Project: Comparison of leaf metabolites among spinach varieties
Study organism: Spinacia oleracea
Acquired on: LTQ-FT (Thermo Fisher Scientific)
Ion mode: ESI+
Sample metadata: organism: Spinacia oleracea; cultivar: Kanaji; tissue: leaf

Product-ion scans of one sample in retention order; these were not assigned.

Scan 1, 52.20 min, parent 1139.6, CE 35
1121.5   357
1111.5   21
1082.5   22
1081.6   1000
1053.6   30
1010.5   35

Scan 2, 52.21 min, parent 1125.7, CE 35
1107.6   279
1097.7   30
1067.6   1000
1066.7   155
1063.8   14
1039.6   47
996.6   62
995.6   16
900.5   15
865.5   20

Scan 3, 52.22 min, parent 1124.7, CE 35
1106.7   252
1106.0   23
1096.6   48
1067.5   25
1066.6   1000
1066.0   162
1038.7   40
995.6   83
899.5   20
864.6   24

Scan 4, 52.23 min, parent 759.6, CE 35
715.9   131
575.2   227
553.5   316
503.3   201
502.4   1000
497.5   426
496.4   444
479.2   269
478.4   459
422.3   142

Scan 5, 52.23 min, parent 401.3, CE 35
392.4   500
343.3   421
331.2   291
278.1   262
265.2   312
221.2   294
209.2   261
187.3   1000
173.3   271
145.2   503

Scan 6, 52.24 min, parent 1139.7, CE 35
1122.7   11
1121.6   375
1111.7   39
1082.7   18
1081.6   1000
1053.6   36
1010.6   44
914.4   20

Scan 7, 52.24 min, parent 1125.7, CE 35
1107.7   274
1106.9   43
1097.6   43
1067.6   1000
1066.9   276
1066.1   44
1039.7   26
1038.9   16
996.6   65
995.7   32

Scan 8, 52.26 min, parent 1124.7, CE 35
1106.6   222
1096.6   39
1067.6   18
1066.5   1000
1062.8   11
1038.6   41
995.7   46
995.1   29
899.5   15
864.4   22

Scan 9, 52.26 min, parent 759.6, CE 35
741.5   226
662.7   279
553.3   1000
545.4   164
503.4   384
502.4   749
497.2   401
496.2   319
478.4   563
424.8   286

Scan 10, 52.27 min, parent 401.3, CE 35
392.4   374
383.3   316
343.3   394
331.2   301
265.2   283
221.2   275
209.2   434
197.2   249
187.2   1000
145.1   615

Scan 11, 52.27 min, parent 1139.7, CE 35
1121.6   375
1111.7   29
1082.6   10
1081.6   1000
1053.7   29
1010.5   47

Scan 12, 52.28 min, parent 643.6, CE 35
631.7   88
626.2   175
625.4   1000
607.3   112
599.5   88
478.2   264
432.0   84
431.1   354
429.7   207
413.1   70

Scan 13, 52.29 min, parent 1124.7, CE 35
1106.6   244
1105.8   78
1096.6   33
1066.6   1000
1065.6   261
1038.6   39
995.6   65
994.8   31
899.6   15
864.5   19

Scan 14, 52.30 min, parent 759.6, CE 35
553.5   354
520.3   254
507.4   206
503.2   358
502.3   545
497.2   372
496.3   739
479.5   416
478.4   1000
400.2   601

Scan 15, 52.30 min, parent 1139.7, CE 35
1122.6   10
1121.6   338
1111.5   29
1082.6   21
1081.5   1000
1053.6   30
1010.6   39
914.4   10
879.5   13

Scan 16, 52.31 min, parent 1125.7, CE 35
1107.6   291
1097.5   36
1068.7   17
1067.6   1000
1066.6   133
1063.5   16
1039.7   32
996.6   69
995.6   17
950.7   17

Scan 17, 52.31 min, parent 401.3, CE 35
392.2   647
383.4   429
332.3   320
331.2   504
307.3   307
278.2   306
265.2   580
209.1   325
187.3   1000
145.3   758

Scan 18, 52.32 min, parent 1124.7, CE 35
1106.7   213
1096.7   32
1067.6   12
1066.6   1000
1062.6   17
1038.5   39
995.6   66
994.4   11
949.7   13
864.4   31

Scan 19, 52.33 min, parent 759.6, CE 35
739.3   86
721.4   133
561.6   210
553.3   216
521.2   73
503.2   165
502.4   1000
496.5   162
478.7   148
394.9   94

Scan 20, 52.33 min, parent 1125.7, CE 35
1107.6   250
1097.7   42
1068.6   17
1067.6   1000
1066.8   152
1066.0   32
1063.6   18
1039.8   39
996.7   62
865.5   15

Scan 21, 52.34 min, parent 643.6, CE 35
625.3   1000
615.4   60
611.5   48
593.4   82
575.9   51
544.7   81
478.1   166
469.7   48
431.3   119
213.3   50

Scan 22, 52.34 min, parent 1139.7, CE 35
1122.5   10
1121.6   391
1111.6   27
1082.5   19
1081.6   1000
1053.5   33
1010.5   45
914.6   16

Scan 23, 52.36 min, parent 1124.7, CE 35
1106.6   254
1106.0   51
1096.5   35
1066.6   1000
1065.8   191
1062.7   17
1038.6   43
995.5   73
949.6   17
864.5   20

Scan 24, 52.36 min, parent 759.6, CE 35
743.4   203
740.9   196
662.6   382
576.5   231
553.4   1000
502.3   816
496.5   733
481.3   430
479.3   297
478.2   308

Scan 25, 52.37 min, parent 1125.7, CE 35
1107.6   278
1097.7   44
1067.7   1000
1066.9   168
1065.7   25
1063.7   27
1039.6   50
996.7   66
995.6   21
865.5   23

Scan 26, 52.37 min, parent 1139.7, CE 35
1122.6   12
1121.6   398
1111.6   33
1082.5   22
1081.6   1000
1053.6   27
1010.5   53
914.4   16
879.4   10

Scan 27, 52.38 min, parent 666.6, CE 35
657.4   386
649.5   239
648.6   363
634.3   336
559.5   385
549.1   279
501.2   1000
415.5   320
398.4   267
339.5   239

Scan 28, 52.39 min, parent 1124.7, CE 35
1106.6   233
1096.7   34
1067.6   12
1066.5   1000
1062.5   11
1038.8   29
1038.1   11
995.6   65
899.6   15
864.5   22

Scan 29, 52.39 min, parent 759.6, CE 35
741.7   67
576.4   108
553.3   1000
545.6   134
504.5   89
503.2   262
502.3   335
497.7   109
496.1   176
478.2   210

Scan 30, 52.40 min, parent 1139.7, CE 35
1122.5   11
1121.5   369
1111.6   34
1082.4   20
1081.6   1000
1053.5   33
1010.6   45
914.5   14

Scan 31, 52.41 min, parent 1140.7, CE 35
1123.6   12
1122.6   540
1112.5   31
1083.6   15
1082.6   1000
1081.9   210
1054.5   25
1011.5   54
915.6   18
880.4   11

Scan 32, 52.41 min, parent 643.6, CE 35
626.7   93
625.3   1000
620.5   88
599.4   153
531.2   79
527.2   115
479.3   135
478.2   218
450.5   146
431.3   485

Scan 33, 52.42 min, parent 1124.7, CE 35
1106.6   260
1096.6   32
1067.5   11
1066.5   1000
1062.9   13
1038.5   31
995.6   72
949.6   15
882.3   12
864.6   17

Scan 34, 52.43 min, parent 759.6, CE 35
741.4   242
683.3   254
656.8   110
553.3   857
507.5   203
502.3   1000
497.4   411
496.5   782
478.2   392
437.8   438

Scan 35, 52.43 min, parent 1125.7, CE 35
1107.6   300
1097.5   58
1067.7   1000
1067.0   328
1065.6   18
1063.5   16
1039.8   37
996.7   69
995.8   28
864.5   17

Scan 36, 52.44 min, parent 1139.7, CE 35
1121.6   405
1111.6   27
1082.6   12
1081.6   1000
1053.6   35
1010.5   51
914.5   19
879.5   15

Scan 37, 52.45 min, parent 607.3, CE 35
589.1   51
580.2   82
579.2   696
575.2   50
548.3   116
547.2   1000
519.2   114
487.2   30
395.2   392
363.2   35

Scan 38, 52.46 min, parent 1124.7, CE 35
1106.6   329
1096.6   46
1066.6   1000
1066.0   344
1062.7   21
1038.5   58
995.8   64
995.1   36
949.6   17
864.5   25

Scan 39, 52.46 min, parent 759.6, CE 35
669.2   134
630.6   129
576.3   134
561.8   236
553.4   1000
504.1   146
503.4   135
502.5   163
496.2   521
437.6   343

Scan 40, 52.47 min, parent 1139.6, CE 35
1121.5   357
1111.5   29
1082.5   14
1081.6   1000
1053.6   34
1010.5   44

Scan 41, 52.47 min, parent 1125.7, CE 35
1107.6   298
1097.6   42
1067.6   1000
1066.8   145
1065.9   23
1063.8   19
1039.6   40
996.6   78
995.5   14
865.6   13

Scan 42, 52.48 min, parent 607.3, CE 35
589.2   41
580.3   76
579.3   709
575.2   43
548.3   104
547.2   1000
519.3   104
396.3   26
395.2   473
363.3   30

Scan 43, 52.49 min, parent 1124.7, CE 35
1106.6   302
1096.6   41
1067.7   20
1066.6   1000
1065.9   107
1062.7   18
1038.7   35
995.6   69
994.8   19
864.4   22

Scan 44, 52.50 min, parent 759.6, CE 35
701.5   370
700.4   406
651.1   625
630.4   310
553.4   692
520.4   520
503.5   533
502.3   1000
497.4   725
478.3   705

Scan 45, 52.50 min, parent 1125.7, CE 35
1107.5   290
1097.6   38
1067.6   1000
1066.8   201
1065.8   25
1063.6   16
1039.7   31
996.6   54
995.6   25
865.5   27

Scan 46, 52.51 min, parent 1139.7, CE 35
1121.5   379
1111.5   31
1093.5   11
1082.5   22
1081.5   1000
1053.5   39
1010.5   51
914.4   17
879.4   16

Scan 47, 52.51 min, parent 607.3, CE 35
589.2   42
580.4   61
579.2   662
575.2   49
548.2   139
547.2   1000
519.2   103
487.3   35
395.2   586
363.2   42

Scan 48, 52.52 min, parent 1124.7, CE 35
1106.6   296
1096.6   44
1066.6   1000
1065.8   193
1062.7   20
1038.6   43
995.6   73
994.7   20
949.6   14
864.5   20

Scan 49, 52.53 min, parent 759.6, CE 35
741.5   399
575.5   441
553.7   648
521.3   378
503.3   542
502.3   1000
496.4   508
478.3   950
477.3   381
359.3   542

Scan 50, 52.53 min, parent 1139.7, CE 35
1122.5   15
1121.6   373
1111.6   27
1082.5   14
1081.6   1000
1053.6   31
1010.6   44
914.5   16
879.5   12

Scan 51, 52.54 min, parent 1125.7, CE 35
1107.7   260
1107.1   27
1097.7   33
1067.7   1000
1066.9   177
1066.1   39
1039.8   34
996.6   67
995.6   19
865.5   22

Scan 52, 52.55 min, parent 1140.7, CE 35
1122.6   361
1112.6   35
1083.4   13
1082.5   1000
1054.6   25
1011.6   33
915.5   10

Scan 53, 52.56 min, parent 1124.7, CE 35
1106.5   272
1096.7   34
1067.5   15
1066.6   1000
1065.8   166
1062.6   15
1038.7   41
995.6   82
899.4   14
864.4   23

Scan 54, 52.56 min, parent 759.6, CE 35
742.3   184
727.2   228
713.2   216
709.5   192
559.0   526
503.5   249
502.2   1000
496.3   406
478.2   386
400.1   193

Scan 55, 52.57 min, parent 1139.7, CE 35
1121.5   347
1111.6   33
1081.6   1000
1053.6   28
1010.5   51
914.4   13
879.4   11

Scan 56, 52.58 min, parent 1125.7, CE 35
1107.6   241
1097.7   29
1067.5   1000
1065.8   20
1063.7   19
1039.6   29
996.6   62
995.7   14
900.6   12
865.4   15

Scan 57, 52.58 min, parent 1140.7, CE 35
1122.6   450
1112.7   43
1083.5   16
1082.6   1000
1081.8   131
1054.5   42
1011.4   51
915.5   10

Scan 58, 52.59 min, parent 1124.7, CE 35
1106.6   243
1096.6   35
1067.7   17
1066.5   1000
1062.4   12
1038.7   31
995.7   65
994.7   13
949.6   14
864.5   18

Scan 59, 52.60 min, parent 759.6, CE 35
750.8   538
654.8   589
553.6   937
520.3   517
503.3   664
502.2   1000
497.3   599
496.4   588
478.4   602
436.8   428

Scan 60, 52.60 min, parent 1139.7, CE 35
1122.7   15
1121.5   373
1111.5   29
1082.4   21
1081.5   1000
1053.6   32
1010.4   41
914.5   13

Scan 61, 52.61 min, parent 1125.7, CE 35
1107.6   283
1097.7   35
1068.7   15
1067.6   1000
1066.8   163
1063.7   15
1039.6   35
996.7   69
995.7   21
900.6   15

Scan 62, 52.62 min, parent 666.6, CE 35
649.7   1000
620.3   368
501.0   729
500.3   642
467.5   268
464.7   722
413.9   540
398.5   264
374.4   384
317.4   429

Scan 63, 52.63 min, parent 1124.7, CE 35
1106.6   245
1096.6   39
1067.6   14
1066.5   1000
1038.5   41
995.6   63
899.5   11
864.4   16

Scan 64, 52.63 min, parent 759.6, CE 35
727.5   431
713.1   476
576.6   448
503.7   526
502.4   973
497.2   760
496.5   1000
479.5   711
457.1   959
357.3   517

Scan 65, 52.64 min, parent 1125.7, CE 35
1107.7   234
1097.6   33
1067.5   1000
1063.6   27
1039.6   32
1038.7   14
996.6   60
900.5   12
865.4   17
864.4   14

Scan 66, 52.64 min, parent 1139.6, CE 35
1121.7   403
1111.6   28
1082.6   14
1081.6   1000
1077.5   13
1053.6   29
1010.7   39
914.5   17

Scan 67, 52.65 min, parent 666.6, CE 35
658.3   282
657.0   286
648.6   501
620.4   373
501.8   807
500.7   1000
486.3   307
392.3   412
346.9   304
345.9   275

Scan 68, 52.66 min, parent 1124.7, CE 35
1106.6   243
1096.5   31
1067.4   17
1066.5   1000
1062.8   12
1038.5   36
995.6   76
994.5   12
949.6   13
864.5   16

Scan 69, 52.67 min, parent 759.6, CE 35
750.4   499
745.6   340
741.1   708
718.7   646
659.4   428
503.2   859
502.4   893
497.4   1000
496.3   754
479.4   811

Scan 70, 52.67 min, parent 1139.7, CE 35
1121.6   370
1111.5   24
1082.8   16
1081.6   1000
1053.5   27
1010.5   42
914.4   20
879.5   11

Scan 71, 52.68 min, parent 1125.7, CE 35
1107.6   278
1097.5   34
1068.6   15
1067.5   1000
1065.8   13
1039.6   48
996.7   62
995.7   20
900.6   13
865.4   16

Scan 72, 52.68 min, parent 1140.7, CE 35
1122.5   487
1112.6   35
1082.6   1000
1082.0   200
1054.7   29
1011.5   46

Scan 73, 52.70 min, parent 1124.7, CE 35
1106.6   225
1096.6   37
1067.6   12
1066.5   1000
1038.6   43
995.6   48
995.0   15
949.7   14
899.6   18
864.5   15

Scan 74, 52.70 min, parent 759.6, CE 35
741.4   379
553.6   1000
503.2   373
502.3   768
497.3   473
496.3   297
479.4   203
478.4   274
437.3   271
339.3   144

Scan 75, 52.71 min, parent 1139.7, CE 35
1122.5   12
1121.6   387
1111.5   29
1082.5   23
1081.6   1000
1053.6   32
1010.5   41
914.4   17

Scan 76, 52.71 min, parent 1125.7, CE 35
1107.6   254
1106.9   20
1097.7   37
1068.5   21
1067.6   1000
1066.8   216
1065.8   23
1039.6   34
996.5   61
995.7   29

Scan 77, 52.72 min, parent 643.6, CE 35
626.3   115
625.3   1000
585.8   74
573.0   91
567.7   84
478.2   329
437.0   68
432.3   65
431.2   255
429.7   63

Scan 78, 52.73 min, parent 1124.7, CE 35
1106.6   251
1096.6   45
1067.6   22
1066.6   1000
1065.8   101
1062.7   16
1038.6   31
995.6   73
899.5   19
864.5   23

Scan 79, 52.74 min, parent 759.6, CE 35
521.2   464
505.4   329
503.3   850
502.4   1000
496.3   841
478.4   781
477.2   347
470.5   428
392.5   327
318.3   380

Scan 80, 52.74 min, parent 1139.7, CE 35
1121.6   394
1111.6   30
1082.5   14
1081.6   1000
1053.5   34
1010.4   40
914.5   15
879.5   10

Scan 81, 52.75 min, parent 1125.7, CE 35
1107.6   321
1097.6   43
1068.8   14
1067.6   1000
1066.7   184
1063.7   18
1039.6   45
996.7   72
995.6   18
865.5   15

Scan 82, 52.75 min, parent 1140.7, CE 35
1122.6   396
1112.6   24
1083.4   13
1082.6   1000
1081.7   101
1054.5   34
1011.4   37

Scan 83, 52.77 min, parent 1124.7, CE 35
1106.6   230
1096.5   39
1067.6   16
1066.5   1000
1062.7   18
1038.5   47
995.6   57
949.4   14
899.5   13
864.4   21

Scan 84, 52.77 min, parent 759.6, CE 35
741.4   710
681.6   198
662.6   580
630.4   233
553.4   1000
520.6   312
503.1   294
502.1   312
496.3   743
479.4   383

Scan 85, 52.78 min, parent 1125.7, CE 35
1107.6   306
1097.5   53
1068.3   11
1067.6   1000
1066.7   204
1063.8   11
1039.6   37
996.6   58
995.5   21
865.5   20

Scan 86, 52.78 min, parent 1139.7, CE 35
1121.6   365
1111.7   25
1082.5   25
1081.6   1000
1053.5   28
1010.4   36
914.5   15

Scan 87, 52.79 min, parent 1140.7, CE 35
1122.7   345
1122.1   34
1112.5   22
1083.6   19
1082.5   1000
1054.7   31
1011.5   33

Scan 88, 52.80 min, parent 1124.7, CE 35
1106.7   254
1106.0   27
1096.6   51
1066.6   1000
1065.9   188
1062.7   21
1038.5   47
995.6   63
994.7   21
899.6   19

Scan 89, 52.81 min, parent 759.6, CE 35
743.4   526
741.3   219
736.3   323
682.9   224
554.4   246
553.4   1000
520.1   220
503.3   333
496.3   236
400.7   238

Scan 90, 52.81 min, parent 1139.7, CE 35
1121.6   358
1111.8   21
1082.5   15
1081.6   1000
1053.5   31
1010.5   46
914.4   14

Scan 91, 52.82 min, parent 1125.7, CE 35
1107.6   308
1097.5   44
1067.6   1000
1066.8   151
1065.7   17
1063.6   18
1039.6   38
996.5   63
995.6   16
865.6   15

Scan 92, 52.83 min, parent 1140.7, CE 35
1123.5   16
1122.6   409
1112.6   37
1083.5   14
1082.6   1000
1081.8   106
1078.6   12
1054.7   30
1011.5   52
915.6   11

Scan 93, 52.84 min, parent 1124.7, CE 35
1106.6   239
1096.7   34
1067.7   14
1066.5   1000
1062.6   19
1038.5   37
995.7   72
949.5   16
899.6   12
864.4   17

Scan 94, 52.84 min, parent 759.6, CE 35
634.1   713
554.7   939
553.2   477
503.2   1000
502.4   979
497.3   893
496.2   775
477.8   492
371.9   396
319.3   465

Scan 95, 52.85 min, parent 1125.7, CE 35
1107.6   250
1097.6   42
1068.6   20
1067.6   1000
1066.5   118
1063.7   11
1039.7   42
996.6   63
995.6   27
865.4   12

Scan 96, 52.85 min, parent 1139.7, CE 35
1122.3   13
1121.6   384
1111.6   28
1082.6   15
1081.6   1000
1077.7   10
1053.5   30
1010.5   42
879.3   16

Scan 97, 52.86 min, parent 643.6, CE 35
625.3   1000
585.8   113
520.3   167
478.2   221
449.6   131
439.0   101
431.2   377
429.1   316
413.9   118
195.3   133

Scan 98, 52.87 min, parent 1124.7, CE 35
1106.7   226
1106.0   25
1096.6   38
1067.6   19
1066.5   1000
1062.6   16
1038.6   37
995.6   59
995.0   15
864.6   15

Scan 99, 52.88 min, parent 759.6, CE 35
729.0   263
576.5   352
558.6   489
553.7   1000
505.0   344
503.4   288
502.4   498
496.2   733
445.3   367
438.4   522

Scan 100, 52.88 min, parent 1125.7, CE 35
1107.6   320
1097.6   33
1067.7   1000
1066.8   197
1065.6   19
1063.8   16
1039.6   46
996.6   68
995.8   20
865.5   18
